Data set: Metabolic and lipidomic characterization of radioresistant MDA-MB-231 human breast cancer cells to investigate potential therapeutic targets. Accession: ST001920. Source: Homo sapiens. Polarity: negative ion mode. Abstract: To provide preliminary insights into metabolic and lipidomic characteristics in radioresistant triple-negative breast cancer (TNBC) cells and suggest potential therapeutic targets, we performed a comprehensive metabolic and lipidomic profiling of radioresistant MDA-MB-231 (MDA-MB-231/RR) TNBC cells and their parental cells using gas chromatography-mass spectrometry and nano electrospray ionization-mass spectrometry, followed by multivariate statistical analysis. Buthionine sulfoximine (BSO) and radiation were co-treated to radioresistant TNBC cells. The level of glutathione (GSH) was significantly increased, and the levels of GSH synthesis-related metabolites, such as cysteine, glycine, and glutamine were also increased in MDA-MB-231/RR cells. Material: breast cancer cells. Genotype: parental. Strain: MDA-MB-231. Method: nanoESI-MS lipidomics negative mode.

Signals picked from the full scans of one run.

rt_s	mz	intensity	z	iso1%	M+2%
14	620.1	2.3e3	-	-	-
14	632.7	2.3e3	-	-	-
14	586.5	5.5e3	-	-	-
14	790.4	4.9e3	-	-	-
14	567.1	3.9e3	-	-	-
14	589.2	3.1e3	-	-	-
14	1068.3	2.8e3	-	-	-
14	638.3	2.5e3	-	-	-
14	549.2	2.5e3	-	-	-
15	718.6	5.2e3	-	-	-
15	640.1	3.4e3	-	-	-
15	837.6	3.4e3	-	-	-
15	1068.4	3.0e3	-	-	-
15	642.1	2.9e3	-	-	-
15	510.4	2.5e3	-	-	-
15	818.7	4.4e3	1	76	-
15	540.2	3.3e3	-	-	-
15	598.3	2.8e3	-	-	-
15	533.8	2.4e3	-	-	-
15	833.0	2.3e3	-	-	-
15	784.1	3.9e3	-	-	-
15	595.7	3.8e3	-	-	-
15	746.5	2.7e3	-	-	-
15	614.9	2.7e3	-	-	-
15	732.3	2.4e3	-	-	-
15	648.2	2.3e3	-	-	-
15	764.6	2.2e3	-	-	-
15	577.7	4.0e3	-	-	-
15	810.0	3.8e3	1	60	-
15	807.1	3.6e3	-	-	-
15	551.0	3.5e3	-	-	-
15	1040.1	3.2e3	-	-	-
15	549.8	3.0e3	-	-	-
15	883.6	3.0e3	-	-	-
15	1014.4	2.9e3	-	-	-
15	649.2	2.5e3	-	-	-
15	553.3	2.3e3	-	-	-
15	1060.1	2.3e3	-	-	-
15	863.6	5.3e3	-	-	-
15	576.0	4.2e3	-	-	-
15	641.0	2.4e3	-	-	-
15	762.8	2.3e3	-	-	-
15	1065.6	2.2e3	-	-	-
15	1061.2	2.5e3	-	-	-
15	791.5	2.4e3	1	71	-
15	1013.5	2.4e3	-	-	-
15	1066.3	2.4e3	-	-	-
15	831.5	3.1e3	-	-	-
15	889.6	2.7e3	1	60	-
15	484.4	2.3e3	-	-	-
15	634.2	2.3e3	-	-	-
15	507.0	2.7e3	-	-	-
15	884.6	2.3e3	-	-	-
15	1042.5	2.3e3	-	-	-
16	835.5	5.7e3	-	-	-
16	886.6	5.3e3	-	-	-
16	592.1	4.7e3	-	-	-
16	784.7	4.2e3	-	-	-
16	590.9	3.8e3	-	-	-
16	512.2	3.7e3	-	-	-
16	833.6	3.3e3	-	-	-
16	832.7	3.1e3	-	-	-
16	804.4	2.9e3	-	-	-
16	560.8	5.1e3	-	-	-
16	617.0	3.6e3	-	-	-
16	614.4	3.2e3	-	-	-
16	777.5	2.6e3	-	-	-
16	835.0	2.6e3	-	-	-
16	1062.7	2.5e3	-	-	-
16	632.1	3.3e3	-	-	-
16	791.5	2.7e3	-	-	-
16	821.6	2.2e3	-	-	-
16	566.5	5.6e3	-	-	-
16	615.8	5.1e3	-	-	-
16	511.2	4.2e3	-	-	-
16	539.5	3.7e3	-	-	-
16	613.9	3.6e3	-	-	-
16	618.1	3.6e3	-	-	-
16	606.3	3.2e3	-	-	-
16	790.7	3.2e3	-	-	-
16	578.1	5.3e3	-	-	-
16	883.5	2.8e3	-	-	-
16	812.5	2.5e3	1	66	-
16	744.6	2.4e3	-	-	-
16	766.5	2.2e3	-	-	-
16	509.0	5.1e3	-	-	-
16	1064.2	3.4e3	-	-	-
16	776.6	3.2e3	-	-	-
16	862.6	2.7e3	-	-	-
16	1039.9	2.7e3	-	-	-
16	633.9	2.6e3	-	-	-
16	814.5	2.3e3	-	-	-
16	538.2	5.3e3	-	-	-
16	640.0	3.1e3	-	-	-
16	631.1	3.0e3	-	-	-
16	1061.9	2.7e3	-	-	-
16	774.7	2.3e3	-	-	-
16	749.6	2.4e3	-	-	-
16	732.4	2.3e3	-	-	-
17	511.4	4.1e3	-	-	-
17	1070.1	2.8e3	-	-	-
17	626.3	2.7e3	-	-	-
17	1036.9	2.5e3	-	-	-
17	861.6	4.1e3	-	-	-
17	613.2	3.9e3	-	-	-
17	1068.8	2.6e3	-	-	-
17	552.2	3.3e3	-	-	-
17	846.5	2.3e3	-	-	-
17	835.6	5.7e3	1	69	-
17	592.2	5.5e3	-	-	-
17	864.6	4.0e3	-	-	-
17	789.8	3.9e3	-	-	-
17	1041.3	3.1e3	1	60	-
17	567.5	2.7e3	-	-	-
17	538.6	3.4e3	-	-	-
17	834.7	3.1e3	-	-	-
17	626.0	2.9e3	-	-	-
17	774.5	2.8e3	-	-	-
17	750.5	2.6e3	-	-	-
17	1030.2	2.4e3	-	-	-
17	1060.8	2.4e3	-	-	-
17	557.0	4.2e3	-	-	-
17	818.6	3.9e3	-	-	-
17	844.5	3.0e3	-	-	-
17	1064.9	2.7e3	-	-	-
17	600.6	2.4e3	-	-	-
17	1039.0	2.3e3	-	-	-
17	609.8	4.2e3	-	-	-
17	615.3	3.9e3	-	-	-
17	642.1	2.9e3	-	-	-
17	533.9	2.7e3	-	-	-
17	1041.6	2.6e3	-	-	-
17	745.6	2.5e3	-	-	-
17	718.6	4.7e3	-	-	-
17	1066.5	3.1e3	-	-	-
17	778.5	2.2e3	-	-	-
18	586.2	5.3e3	-	-	-
18	805.5	4.1e3	-	-	-
18	614.0	3.7e3	-	-	-
18	599.9	3.5e3	-	-	-
18	833.8	3.0e3	-	-	-
18	624.2	2.9e3	1	63	-
18	656.2	2.3e3	-	-	-
18	722.5	2.3e3	-	-	-
18	538.2	5.1e3	-	-	-
18	836.0	3.9e3	-	-	-
18	616.8	3.4e3	-	-	-
18	818.0	3.2e3	-	-	-
18	643.2	2.3e3	-	-	-
18	561.4	5.7e3	-	-	-
18	597.1	3.7e3	-	-	-
18	591.0	2.7e3	-	-	-
18	1040.4	2.5e3	-	-	-
18	1058.6	2.4e3	-	-	-
18	1014.4	2.3e3	-	-	-
18	624.5	2.3e3	-	-	-
18	718.6	5.5e3	-	-	-
18	761.0	5.4e3	-	-	-
18	759.5	5.0e3	-	-	-
18	569.2	3.7e3	-	-	-
18	883.6	3.3e3	-	-	-
18	774.5	2.7e3	-	-	-
18	634.9	2.5e3	-	-	-
18	1037.6	2.4e3	-	-	-
18	764.5	2.3e3	-	-	-
18	614.2	3.6e3	-	-	-
18	510.1	3.4e3	-	-	-
18	805.2	2.7e3	-	-	-
18	776.6	2.7e3	-	-	-
18	631.3	2.3e3	-	-	-
18	838.5	2.3e3	-	-	-
18	582.4	4.8e3	-	-	-
18	844.4	2.7e3	-	-	-
18	1062.7	2.4e3	-	-	-
18	567.4	4.3e3	-	-	-
18	832.4	3.3e3	-	-	-
18	862.7	3.1e3	-	-	-
19	590.1	4.3e3	-	-	-
19	888.6	4.0e3	-	-	-
19	719.6	3.9e3	-	-	-
19	775.4	3.7e3	-	-	-
19	783.8	3.3e3	-	-	-
19	864.6	3.3e3	1	59	-
19	1065.3	3.2e3	-	-	-
19	534.0	3.2e3	-	-	-
19	806.0	3.1e3	-	-	-
19	551.7	2.8e3	-	-	-
19	792.4	2.6e3	-	-	-
19	511.1	4.3e3	1	53	-
19	805.6	3.6e3	-	-	-
19	834.3	3.5e3	-	-	-
19	617.0	3.4e3	-	-	-
19	631.0	2.7e3	-	-	-
19	750.8	2.2e3	-	-	-
19	594.8	4.2e3	-	-	-
19	550.5	3.7e3	-	-	-
19	581.8	3.3e3	-	-	-
19	569.0	2.9e3	-	-	-
19	548.9	2.9e3	-	-	-
19	745.6	2.2e3	-	-	-
